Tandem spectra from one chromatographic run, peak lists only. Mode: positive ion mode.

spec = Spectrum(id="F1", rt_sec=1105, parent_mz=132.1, mz=[100.9, 62.9, 59.9, 57.9], intensity=[7.6, 100.0, 23.5, 34.7])

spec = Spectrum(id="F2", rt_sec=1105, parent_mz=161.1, mz=[146.0, 128.0, 105.0, 84.9, 57.9], intensity=[35.0, 65.5, 29.7, 100.0, 33.0])

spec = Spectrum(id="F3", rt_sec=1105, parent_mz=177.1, mz=[177.1, 149.0, 135.9, 107.0, 94.9, 93.0, 91.0, 77.0, 67.0, 65.0], intensity=[41.5, 100.0, 50.0, 32.3, 45.6, 22.6, 11.2, 34.2, 19.2, 25.2])

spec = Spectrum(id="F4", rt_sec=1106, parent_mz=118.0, mz=[118.0, 76.9, 72.9, 59.9, 59.9, 59.0, 58.0], intensity=[26.3, 46.7, 29.0, 16.9, 31.9, 22.3, 100.0])

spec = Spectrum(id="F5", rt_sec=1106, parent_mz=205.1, mz=[75.9, 56.9], intensity=[86.6, 100.0])

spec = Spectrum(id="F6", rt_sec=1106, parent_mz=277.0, mz=[277.0], intensity=[100.0])

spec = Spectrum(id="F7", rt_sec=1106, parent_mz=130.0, mz=[84.0, 71.0, 60.9, 56.0, 51.0], intensity=[100.0, 33.4, 46.4, 92.8, 7.1])

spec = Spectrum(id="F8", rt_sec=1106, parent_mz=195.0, mz=[167.0, 149.0, 121.0, 95.0, 93.0, 79.0, 77.0, 67.0, 65.0, 51.0], intensity=[28.6, 32.1, 79.4, 55.3, 13.3, 9.8, 100.0, 13.6, 33.4, 12.8])

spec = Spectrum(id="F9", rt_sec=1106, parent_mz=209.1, mz=[152.0, 95.0, 56.0], intensity=[42.2, 100.0, 51.2])

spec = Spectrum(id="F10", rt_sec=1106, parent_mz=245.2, mz=[111.0], intensity=[100.0])

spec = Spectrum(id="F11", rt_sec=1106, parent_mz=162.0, mz=[117.0, 98.9, 77.0, 58.9, 57.9], intensity=[81.6, 100.0, 88.2, 57.9, 76.5])

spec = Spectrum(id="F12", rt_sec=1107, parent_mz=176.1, mz=[77.0, 55.9], intensity=[100.0, 34.1])

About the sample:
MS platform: ABI Sciex 5600 TripleTOF
Run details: method: reversed phase C18 UPLC, ABI Sciex 5600 TripleTOF; material: tryptophan metabolite calibration standards; run type: standard; diluted factor: 1; chromatography: Reversed phase; ACQUITY UPLC BEH C18 (100 x 2.1mm,1.7um)
Study: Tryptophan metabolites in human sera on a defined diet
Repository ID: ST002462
